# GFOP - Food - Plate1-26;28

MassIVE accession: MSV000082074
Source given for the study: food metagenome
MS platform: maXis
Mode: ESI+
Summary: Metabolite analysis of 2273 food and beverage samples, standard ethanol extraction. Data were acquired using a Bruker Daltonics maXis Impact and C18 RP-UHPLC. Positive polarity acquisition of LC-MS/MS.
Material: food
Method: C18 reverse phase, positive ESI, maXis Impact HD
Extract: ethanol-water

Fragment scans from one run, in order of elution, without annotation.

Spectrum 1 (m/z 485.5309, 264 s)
92.050(469)
133.084(636)
156.011(1198)
156.077(1506)
245.101(617)
311.079(4734)
330.055(679)
367.042(2209)
368.038(482)
369.028(475)
385.051(10000)
386.054(1840)
403.053(494)

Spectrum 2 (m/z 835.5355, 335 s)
71.085(206)
109.103(414)
123.116(353)
135.119(345)
239.236(745)
261.224(235)
263.236(350)
313.276(524)
335.257(353)
573.388(254)
573.488(10000)
574.492(4739)
575.502(8477)
576.508(2976)
577.501(906)

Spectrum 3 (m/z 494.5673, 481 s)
270.316(316)
494.567(10000)

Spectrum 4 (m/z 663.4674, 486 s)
622.029(496)
663.468(10000)

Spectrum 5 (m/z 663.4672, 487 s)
622.031(604)
663.467(10000)

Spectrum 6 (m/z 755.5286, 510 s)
183.039(784)
184.073(10000)
313.277(1085)
317.248(3379)
318.253(754)
335.187(963)
373.277(3459)
374.276(795)
391.290(894)
487.217(795)
573.490(2954)
574.495(784)
575.502(1921)
587.493(789)
613.515(2200)
614.523(818)
626.525(1161)
629.520(3975)
630.521(2455)
631.521(946)
658.579(1172)
752.467(2183)

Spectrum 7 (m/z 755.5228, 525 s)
183.043(831)
184.073(10000)
239.237(626)
275.203(491)
313.276(1251)
317.249(2510)
318.253(748)
355.262(475)
373.277(1989)
573.490(1582)
574.493(815)
575.507(1562)
587.503(497)
588.506(388)
613.523(985)
614.516(635)
626.526(520)
627.499(433)
629.516(3408)
630.520(1342)
658.581(969)
752.455(638)

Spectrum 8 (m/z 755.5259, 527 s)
183.040(935)
184.074(10000)
313.273(1758)
317.249(2986)
318.253(464)
355.262(435)
373.277(2581)
391.285(660)
573.489(1993)
574.495(554)
575.506(1340)
587.506(710)
613.518(1692)
614.530(677)
626.524(862)
629.516(2998)
630.514(1512)
631.531(607)
634.581(471)
658.577(710)
659.590(448)
752.465(710)

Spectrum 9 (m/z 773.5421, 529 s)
93.071(297)
119.087(255)
148.997(384)
183.041(366)
184.075(1033)
261.225(396)
262.228(327)
335.258(545)
575.502(299)
587.504(10000)
588.509(3652)
589.508(522)
601.520(914)
602.519(410)
627.534(274)
645.543(265)
647.506(304)
649.449(278)
651.537(842)
652.548(359)
770.487(260)
771.500(446)

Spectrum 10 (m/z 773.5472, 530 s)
95.084(299)
107.085(277)
109.099(262)
121.101(353)
135.117(304)
147.114(284)
148.997(373)
183.039(598)
184.074(1262)
261.221(477)
327.295(368)
335.261(306)
587.504(10000)
588.509(4216)
589.513(919)
601.518(1110)
602.521(425)
645.542(306)
651.533(742)
652.530(289)
770.480(316)
771.472(296)

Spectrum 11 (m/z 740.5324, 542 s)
95.087(610)
135.115(538)
148.998(2703)
149.133(450)
183.042(723)
184.074(1389)
261.221(775)
279.268(686)
317.251(594)
335.260(821)
353.307(1043)
595.475(812)
597.487(445)
599.506(2054)
600.514(1089)
611.490(876)
613.519(10000)
614.526(4084)
615.528(995)
617.455(781)
737.501(1567)
738.513(654)

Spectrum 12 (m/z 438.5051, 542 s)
109.102(211)
242.285(277)
420.460(1802)
421.465(529)
422.448(182)
436.488(903)
438.504(10000)

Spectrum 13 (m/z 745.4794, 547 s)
148.997(8208)
183.044(1202)
184.074(2842)
313.274(690)
337.274(742)
465.239(1385)
489.239(939)
575.508(5181)
576.507(1898)
577.516(944)
597.490(986)
599.505(2622)
600.509(808)
601.517(1075)
617.456(2072)
618.458(1014)
619.467(1381)
621.483(3472)
622.490(1273)
623.506(897)
743.462(4373)
745.477(10000)

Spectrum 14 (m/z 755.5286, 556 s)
183.044(483)
184.074(10000)
201.052(263)
239.237(295)
263.234(254)
313.273(594)
317.247(754)
318.254(258)
337.167(504)
373.273(894)
421.272(258)
573.489(1565)
574.496(259)
575.505(6094)
576.514(488)
613.518(473)
626.535(261)
627.520(242)
629.519(742)
630.526(401)
631.522(234)
634.570(363)

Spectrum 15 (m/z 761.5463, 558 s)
148.999(224)
183.042(616)
184.074(7759)
185.077(493)
239.238(424)
263.237(443)
313.273(410)
337.275(247)
573.490(575)
574.496(298)
575.506(10000)
576.508(4146)
577.513(801)

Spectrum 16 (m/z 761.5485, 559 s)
95.085(228)
183.042(505)
184.074(6475)
185.076(315)
239.237(482)
263.239(396)
313.274(475)
337.276(259)
573.489(664)
574.494(326)
575.505(10000)
576.508(4094)
577.513(920)
634.580(217)

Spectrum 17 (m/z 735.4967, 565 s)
148.998(10000)
167.009(886)
183.042(1115)
184.073(4932)
465.241(1121)
475.287(774)
549.492(8340)
550.494(1787)
575.501(747)
587.507(3276)
588.509(1296)
595.476(630)
597.500(635)
607.530(2834)
608.562(3174)
609.487(7495)
609.545(1847)
610.492(3943)
611.483(1323)
613.520(2993)
614.533(982)
735.495(9399)

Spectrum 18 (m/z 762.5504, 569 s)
183.042(560)
184.074(4309)
185.077(395)
239.238(390)
263.238(474)
313.274(369)
337.277(213)
573.492(296)
574.494(222)
575.505(10000)
576.508(3989)
577.512(743)
760.584(398)

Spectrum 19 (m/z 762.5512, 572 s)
183.042(449)
184.074(4172)
185.077(522)
186.077(231)
239.238(342)
263.238(360)
313.275(431)
337.275(285)
573.491(228)
575.505(10000)
576.508(3931)
577.511(762)
760.585(408)

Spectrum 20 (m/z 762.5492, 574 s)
109.101(249)
123.118(203)
183.042(528)
184.073(3835)
185.077(454)
186.076(216)
239.239(410)
263.237(350)
313.275(391)
337.275(255)
573.490(270)
575.505(10000)
576.508(3962)
577.511(867)
760.585(345)

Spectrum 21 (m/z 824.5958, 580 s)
123.092(1387)
124.087(10000)
125.082(5259)
126.078(874)
127.086(702)
239.237(486)
277.184(452)
337.281(374)
443.244(327)
566.493(336)
573.491(383)
575.505(6880)
576.510(3621)
577.506(671)
695.516(590)
699.555(555)
821.533(616)
822.536(525)

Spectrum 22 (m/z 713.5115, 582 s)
95.085(318)
121.102(413)
123.118(379)
175.148(286)
183.043(581)
239.237(536)
261.223(482)
263.240(457)
306.280(357)
313.273(420)
317.247(276)
327.291(703)
335.258(275)
337.271(311)
573.487(517)
575.504(10000)
576.506(2079)
577.510(283)
587.505(5137)
588.510(2158)
589.510(504)
711.431(345)

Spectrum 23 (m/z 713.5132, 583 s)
95.085(233)
109.101(327)
121.100(204)
123.117(277)
137.133(233)
183.043(407)
239.239(518)
261.221(294)
263.235(541)
306.281(437)
313.276(259)
327.291(465)
335.258(348)
337.275(219)
573.491(417)
575.505(10000)
576.508(2544)
577.511(213)
587.504(3362)
588.507(1366)
589.510(260)
711.433(209)

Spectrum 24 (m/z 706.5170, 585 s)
95.085(443)
108.086(233)
109.101(265)
110.104(248)
123.115(281)
137.131(224)
183.042(582)
184.047(250)
239.237(300)
240.242(319)
263.237(451)
264.241(323)
313.272(388)
314.278(603)
315.281(363)
337.275(252)
338.278(228)
575.505(1181)
576.509(3127)
577.512(10000)
578.515(1881)
579.518(277)

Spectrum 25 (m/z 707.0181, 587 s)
95.084(329)
96.089(213)
109.101(300)
123.118(241)
183.045(618)
239.238(359)
240.240(330)
241.245(231)
263.239(413)
264.242(404)
313.274(305)
314.275(423)
315.281(596)
337.275(219)
338.279(248)
339.283(473)
575.507(1113)
576.510(1876)
577.511(10000)
578.513(3354)
579.518(531)

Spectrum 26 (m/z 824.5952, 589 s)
101.069(454)
123.091(1028)
124.087(10000)
125.081(4751)
126.075(679)
127.064(416)
183.039(483)
313.275(477)
333.245(314)
337.275(627)
385.215(314)
474.428(432)
566.487(685)
573.485(531)
575.505(8369)
576.509(2705)
577.512(1085)
639.542(499)
695.537(298)
821.578(522)
822.549(384)
822.596(442)

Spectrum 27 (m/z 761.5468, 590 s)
183.043(505)
184.074(1801)
185.077(225)
239.237(434)
263.238(331)
313.274(438)
337.273(298)
573.490(465)
575.505(10000)
576.508(3975)
577.512(787)

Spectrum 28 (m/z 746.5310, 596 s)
148.997(10000)
183.042(901)
184.072(1263)
263.240(786)
313.273(908)
447.294(1013)
465.239(1053)
467.256(788)
505.337(893)
573.493(790)
575.504(9556)
576.510(4385)
599.507(1542)
601.522(2124)
602.523(2798)
617.457(1179)
619.468(1847)
621.485(3003)
622.491(898)
623.504(2993)
743.467(2100)
744.467(1038)

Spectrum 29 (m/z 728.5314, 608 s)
95.087(407)
109.101(547)
121.100(541)
135.117(426)
148.997(2783)
149.132(372)
150.000(449)
183.041(1249)
263.237(802)
265.252(811)
337.274(547)
339.289(1246)
576.508(452)
577.512(1018)
598.487(575)
599.500(4861)
600.506(2013)
601.520(10000)
602.523(3884)
603.528(1052)
725.502(3123)
726.503(557)

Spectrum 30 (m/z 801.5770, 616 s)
59.062(335)
98.071(442)
99.054(324)
100.076(457)
101.072(10000)
102.073(778)
183.038(583)
263.236(312)
389.252(408)
575.506(3206)
576.511(1479)
577.504(598)
601.524(1129)
602.517(553)
613.515(694)
614.530(347)
673.533(530)
674.616(374)
799.488(2642)
